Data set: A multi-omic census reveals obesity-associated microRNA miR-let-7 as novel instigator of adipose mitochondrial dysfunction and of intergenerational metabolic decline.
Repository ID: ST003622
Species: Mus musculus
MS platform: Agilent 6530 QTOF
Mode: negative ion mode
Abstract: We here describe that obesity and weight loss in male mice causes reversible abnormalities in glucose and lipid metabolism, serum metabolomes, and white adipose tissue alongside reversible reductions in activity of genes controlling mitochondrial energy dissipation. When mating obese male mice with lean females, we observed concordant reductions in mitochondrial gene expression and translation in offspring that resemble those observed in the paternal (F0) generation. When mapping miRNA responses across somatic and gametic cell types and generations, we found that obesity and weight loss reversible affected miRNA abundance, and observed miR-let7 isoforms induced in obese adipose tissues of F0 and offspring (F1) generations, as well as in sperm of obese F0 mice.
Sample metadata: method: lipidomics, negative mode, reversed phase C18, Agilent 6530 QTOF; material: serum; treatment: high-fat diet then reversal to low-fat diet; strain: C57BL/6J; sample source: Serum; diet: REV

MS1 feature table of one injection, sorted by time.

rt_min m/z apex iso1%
11.97 745.026 1.2e3 -
11.97 908.994 1.1e3 -
11.98 520.906 1.4e3 -
11.98 422.995 1.3e3 -
11.99 283.031 3.2e3 -
11.99 423.130 1.5e3 -
11.99 241.094 1.4e3 -
12.00 270.088 1.1e3 -
12.01 233.033 1.4e3 -
12.01 745.013 1.4e3 -
12.01 384.173 1.2e3 -
12.01 381.167 1.1e3 -
12.02 288.013 2.9e3 -
12.02 253.032 2.2e3 -
12.02 160.975 2.1e3 -
12.02 529.015 1.8e3 -
12.02 179.059 1.5e3 -
12.02 627.215 1.1e3 -
12.03 195.084 1.2e3 -
12.03 383.014 1.1e3 -
12.03 156.027 1.1e3 -
12.04 732.991 1.3e3 -
12.04 1018.996 1.2e3 -
12.04 203.099 1.2e3 -
12.04 493.020 1.1e3 -
12.05 299.146 1.4e3 -
12.06 308.001 1.4e3 -
12.06 793.002 1.3e3 -
12.06 732.998 1.2e3 -
12.06 155.028 1.6e3 -
12.06 423.124 1.6e3 -
12.07 389.030 2.6e3 -
12.07 464.134 1.6e3 -
12.07 469.274 1.4e3 -
12.07 169.060 1.3e3 -
12.07 219.005 1.2e3 -
12.08 401.138 1.3e3 -
12.08 337.232 1.2e3 -
12.08 636.010 1.2e3 -
12.09 711.018 1.4e3 -
12.09 303.000 1.3e3 -
12.10 745.020 1.4e3 -
12.10 403.115 1.2e3 -
12.10 234.976 1.1e3 -
12.10 363.135 1.1e3 -
12.11 523.000 1.9e3 -
12.11 311.167 1.4e3 -
12.11 203.103 1.1e3 -
12.11 113.072 3.0e3 -
12.11 301.009 1.4e3 -
12.11 629.017 1.4e3 -
12.11 353.206 1.4e3 -
12.11 233.029 1.3e3 -
12.11 297.086 1.1e3 -
12.12 225.021 2.0e3 -
12.12 240.981 1.6e3 -
12.13 560.992 1.6e3 -
12.13 663.028 1.5e3 -
12.13 239.003 1.5e3 -
12.13 422.993 1.1e3 -
12.13 337.226 1.1e3 -
12.13 627.213 1.1e3 -
12.14 159.076 2.4e3 -
12.14 102.933 1.2e3 -
12.14 284.266 1.1e3 -
12.15 389.290 1.7e3 -
12.15 482.149 1.4e3 -
12.15 161.045 1.1e3 -
12.15 138.022 1.1e3 -
12.16 358.997 2.2e3 -
12.16 465.015 1.5e3 -
12.16 693.008 1.5e3 -
12.16 299.141 1.4e3 -
12.16 146.968 1.3e3 -
12.16 219.006 1.4e3 -
12.16 958.979 1.3e3 -
12.17 198.975 2.1e3 -
12.17 374.995 1.9e3 -
12.17 421.155 1.3e3 -
12.17 139.008 1.1e3 -
12.18 341.110 1.8e3 -
12.18 895.011 1.2e3 -
12.18 1030.999 1.1e3 -
12.20 335.034 2.8e3 -
12.21 212.097 1.2e3 -
12.21 169.064 1.2e3 -
12.22 150.999 1.3e3 -
12.22 739.008 1.1e3 -
12.23 827.011 1.3e3 -
12.23 1080.984 1.1e3 -
12.24 449.015 1.8e3 -
12.24 745.028 1.4e3 -
12.25 353.204 1.3e3 -
12.26 446.203 1.8e3 -
12.26 693.003 1.6e3 -
12.26 611.011 1.7e3 -
12.26 792.859 1.2e3 -
12.26 464.137 1.1e3 -
12.28 240.979 2.3e3 -
12.28 440.999 2.2e3 -
12.28 356.965 1.7e3 -
12.28 270.090 1.1e3 -
12.28 958.972 1.1e3 -
12.29 769.006 1.3e3 -
12.29 382.135 1.2e3 -
12.29 629.018 1.2e3 -
12.29 775.012 1.1e3 -
12.30 217.122 2.1e3 -
12.30 449.008 1.6e3 -
12.30 225.999 1.5e3 -
12.30 487.307 1.2e3 -
12.30 297.081 1.2e3 -
12.30 1012.985 1.1e3 -
12.30 850.989 1.2e3 -
12.31 174.003 1.4e3 -
12.31 547.018 1.2e3 -
12.31 198.041 1.2e3 -
12.31 401.128 1.1e3 -
12.31 367.025 1.1e3 -
12.32 225.026 1.8e3 -
12.32 142.116 1.5e3 -
12.32 303.002 1.3e3 -
12.32 815.001 1.2e3 -
12.33 504.999 2.2e3 -
12.33 400.145 2.1e3 -
12.33 777.011 1.6e3 -
12.33 487.302 1.3e3 -
12.33 202.031 1.3e3 -
12.33 650.990 1.1e3 -
12.33 202.070 1.1e3 -
12.34 915.012 1.5e3 -
12.34 384.934 1.2e3 -
12.34 415.305 1.1e3 -
12.35 364.978 2.6e3 -
12.35 523.000 1.7e3 -
12.35 531.009 1.6e3 -
12.35 299.148 1.3e3 -
12.35 385.004 1.1e3 -
12.35 128.035 1.1e3 -
12.35 531.002 1.8e3 -
12.35 238.997 1.3e3 -
12.35 301.011 1.3e3 -
12.35 241.093 1.2e3 -
12.35 234.977 1.2e3 -
12.35 538.022 1.1e3 -
12.36 370.010 1.1e3 -
12.37 471.031 2.1e3 -
12.37 529.009 1.9e3 -
12.37 663.028 1.6e3 -
12.37 483.136 1.2e3 -
12.37 644.983 1.1e3 -
12.38 271.085 1.3e3 -
12.38 142.119 1.3e3 -
12.39 341.110 1.9e3 -
12.39 605.002 1.9e3 -
12.39 203.030 1.8e3 -
12.39 156.028 1.3e3 -
12.39 827.005 1.1e3 -
12.39 181.072 1.1e3 -
12.39 171.136 1.1e3 -
12.40 464.137 1.4e3 -
12.40 520.906 1.4e3 -
12.40 1031.005 1.2e3 -
12.40 302.998 1.1e3 -
12.40 553.033 1.9e3 -
12.40 212.099 1.1e3 -
12.41 159.076 2.5e3 -
12.41 311.168 1.5e3 -
12.41 376.102 1.5e3 -
12.41 301.006 1.4e3 -
12.41 423.131 1.3e3 -
12.41 978.992 1.2e3 -
12.41 422.994 1.2e3 -
12.42 851.001 1.1e3 -
12.43 921.024 1.3e3 -
12.43 482.150 1.3e3 -
12.44 724.994 1.6e3 -
12.44 352.212 1.5e3 -
12.44 239.003 1.2e3 -
12.45 949.007 1.4e3 -
12.45 814.989 1.3e3 -
12.45 421.157 1.2e3 -
12.45 221.003 1.2e3 -
12.45 297.081 1.1e3 -
12.46 799.030 1.2e3 -
12.46 657.019 1.2e3 -
12.46 486.991 1.1e3 -
12.46 274.963 1.1e3 -
12.47 745.018 1.4e3 -
12.47 551.284 1.1e3 -
12.48 423.123 1.3e3 -
12.48 489.293 1.2e3 -
12.48 195.086 1.2e3 -
12.48 334.012 1.1e3 -
12.48 383.017 1.1e3 -
12.49 469.204 2.2e3 -
12.49 456.998 2.1e3 -
12.49 155.028 1.6e3 -
12.49 381.165 1.2e3 -
12.49 793.011 1.1e3 -
